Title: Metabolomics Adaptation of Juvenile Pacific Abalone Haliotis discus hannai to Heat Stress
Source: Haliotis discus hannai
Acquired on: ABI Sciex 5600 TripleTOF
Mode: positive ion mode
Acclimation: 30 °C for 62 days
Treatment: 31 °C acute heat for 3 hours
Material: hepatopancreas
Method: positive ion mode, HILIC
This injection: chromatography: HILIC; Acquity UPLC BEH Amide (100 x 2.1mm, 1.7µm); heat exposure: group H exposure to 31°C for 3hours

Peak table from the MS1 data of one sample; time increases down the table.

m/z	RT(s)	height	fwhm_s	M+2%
256.963	231	2.9e3	22	-
180.977	231	2.8e3	22	-
312.751	231	2.5e3	5	-
416.322	231	2.3e3	14	-
769.286	231	1.8e3	4	-
258.180	232	1.4e4	40	-
231.169	232	1.0e4	32	-
111.043	232	9.4e3	27	-
288.202	232	4.4e3	3	-
249.156	232	4.2e3	28	-
181.096	232	3.4e3	5	-
441.342	232	3.1e3	41	-
199.151	232	3.0e3	25	-
128.070	233	1.6e4	38	-
100.075	233	1.2e4	28	-
167.078	233	9.5e3	13	-
305.144	233	8.9e3	4	-
555.292	233	7.9e3	3	-
573.304	233	6.9e3	3	-
850.464	233	6.2e3	10	17
203.111	233	4.9e3	20	-
98.070	233	4.6e3	8	-
363.187	233	4.2e3	6	-
316.232	233	2.5e3	17	-
499.402	233	2.2e3	15	-
257.185	233	1.9e3	5	-
233.148	233	3.3e3	4	-
260.232	233	1.7e3	14	-
94.065	234	2.0e4	5	-
285.227	234	3.2e3	28	-
290.096	234	3.1e3	7	-
172.132	234	2.8e3	4	-
82.064	234	2.0e3	16	-
261.144	235	8.0e3	4	-
721.287	235	3.3e3	4	-
489.403	235	2.3e3	7	-
347.729	236	4.7e3	5	-
672.468	236	3.1e3	5	-
242.112	236	3.0e3	4	-
569.369	236	2.5e3	7	-
327.734	236	2.4e3	5	-
377.734	236	1.8e3	4	-
104.106	236	1.7e3	10	-
583.219	236	1.6e4	4	7
259.200	236	9.1e3	3	-
599.192	236	4.0e3	4	-
381.180	236	3.9e3	5	-
578.264	236	2.2e3	4	-
606.294	236	1.8e3	5	-
345.124	236	1.8e3	5	-
274.211	237	2.0e4	4	-
176.127	237	5.6e3	4	-
282.655	237	3.5e3	3	-
145.096	238	2.1e4	29	-
403.253	238	1.1e4	3	-
369.111	238	9.7e3	3	-
131.048	238	7.5e3	4	-
418.166	238	5.9e3	4	-
442.119	238	5.9e3	4	-
248.076	238	5.2e3	4	-
91.053	238	4.9e3	10	-
307.043	238	4.9e3	4	-
363.124	238	4.9e3	4	-
332.143	238	4.8e3	3	-
256.117	238	4.3e3	3	-
79.053	238	4.3e3	6	-
286.035	238	3.2e3	4	-
93.069	238	3.0e3	7	-
391.094	238	2.9e3	3	-
77.038	238	2.9e3	4	-
289.100	238	2.7e3	4	-
353.134	238	2.0e3	3	-
377.201	238	2.0e3	4	-
210.049	238	1.9e3	4	-
684.326	238	1.8e3	4	-
509.231	238	1.7e3	4	-
102.045	238	1.7e3	3	-
146.058	239	9.6e3	3	-
315.715	239	9.1e3	3	-
173.080	239	5.1e3	6	-
265.662	239	4.8e3	4	-
630.420	239	3.4e3	3	-
464.256	239	2.5e3	4	-
426.185	239	2.5e3	3	-
245.206	239	2.5e3	3	-
303.063	239	2.3e3	4	-
486.240	239	2.0e3	4	-
587.380	239	1.9e3	3	-
318.226	239	1.6e4	5	-
312.263	239	7.2e3	9	-
323.730	239	6.9e3	4	-
288.202	240	1.9e4	4	-
372.267	240	5.3e3	11	-
276.106	240	4.4e3	3	-
448.189	240	3.0e3	7	-
328.258	240	2.8e3	39	-
352.197	240	1.9e3	4	-
281.675	240	1.8e3	6	-
333.113	240	1.8e3	5	-
218.093	241	1.1e4	3	-
709.384	241	9.1e3	4	8
302.182	241	7.3e3	4	-
259.662	241	3.7e3	3	-
220.091	241	3.5e3	4	-
731.365	241	1.8e3	4	-
167.078	242	8.5e3	9	-
238.092	242	4.8e3	4	-
322.724	242	4.5e3	4	-
287.196	242	2.5e3	19	-
261.191	242	1.0e4	4	-
267.154	242	7.9e3	5	-
334.763	242	1.7e3	4	-
188.127	244	1.1e4	4	-
348.052	244	5.4e3	4	-
713.302	244	3.6e3	2	-
472.157	244	2.4e3	5	-
230.069	245	2.1e4	4	-
144.064	245	1.6e4	5	-
301.143	245	1.5e4	2	-
353.190	245	1.4e4	3	-
189.122	245	1.2e4	4	-
473.153	245	1.1e4	4	-
126.054	245	9.5e3	5	-
391.138	245	5.9e3	3	-
280.162	245	4.9e3	22	-
397.198	245	4.2e3	4	-
320.064	245	3.5e3	6	-
252.050	245	3.0e3	6	-
226.067	245	2.9e3	5	-
416.259	245	2.8e3	4	-
289.100	245	2.8e3	6	-
489.129	245	2.6e3	4	-
394.249	245	2.6e3	32	-
211.074	245	2.4e3	4	-
290.163	245	2.0e3	4	-
403.264	245	2.0e3	4	-
255.169	245	1.8e3	12	-
491.296	245	1.8e3	15	-
527.168	245	9.7e3	4	-
359.238	245	7.3e3	4	-
214.091	245	7.0e3	4	-
139.057	245	4.5e3	5	-
96.043	245	3.6e3	4	-
444.315	245	2.5e3	5	-
344.141	245	2.1e3	3	-
184.132	245	1.8e3	10	-
567.188	246	6.7e3	3	-
605.145	246	5.7e3	3	-
135.029	246	5.5e3	4	-
174.037	246	2.9e3	4	-
304.209	246	2.4e3	6	-
516.348	246	1.9e3	6	-
180.098	247	1.3e4	3	-
315.226	247	1.2e4	3	-
302.217	247	7.9e3	3	-
382.066	247	6.4e3	3	-
418.166	247	5.7e3	6	-
358.750	247	2.5e3	3	-
196.072	247	2.2e3	3	-
390.133	247	2.1e3	3	-
317.131	247	7.7e3	3	-
295.148	247	2.9e3	5	-
410.188	247	2.4e3	4	-
361.206	247	2.3e3	3	-
434.140	247	1.9e3	4	-
376.185	247	1.9e3	3	-
294.177	247	1.9e3	2	-
627.328	247	1.8e3	4	-
456.305	247	1.8e3	18	-
349.170	247	1.8e3	5	-
342.152	247	1.7e3	6	-
378.174	247	1.7e3	15	-
250.092	248	9.9e3	22	-
229.063	248	7.5e3	4	-
259.163	248	6.7e3	6	-
107.084	248	5.3e3	87	-
170.153	248	5.1e3	40	-
430.300	248	5.0e3	3	-
267.119	248	4.5e3	6	-
270.125	248	3.8e3	5	-
241.153	248	3.3e3	38	-
345.246	248	2.9e3	3	-
387.259	248	2.9e3	10	-
415.166	248	2.5e3	3	-
375.294	248	2.5e3	5	-
611.181	248	2.1e3	14	-
402.233	248	2.0e3	3	-
407.200	248	1.7e3	3	-
325.211	248	1.7e3	8	-
112.086	249	1.9e4	6	-
219.133	249	1.2e4	4	-
192.121	249	1.1e4	3	-
281.050	249	6.6e3	34	-
498.397	249	5.5e3	5	-
500.353	249	3.7e3	4	-
255.088	249	3.6e3	3	-
276.180	249	3.1e3	3	-
456.190	249	3.1e3	3	-
350.178	249	2.9e3	3	-
416.320	249	2.3e3	3	-
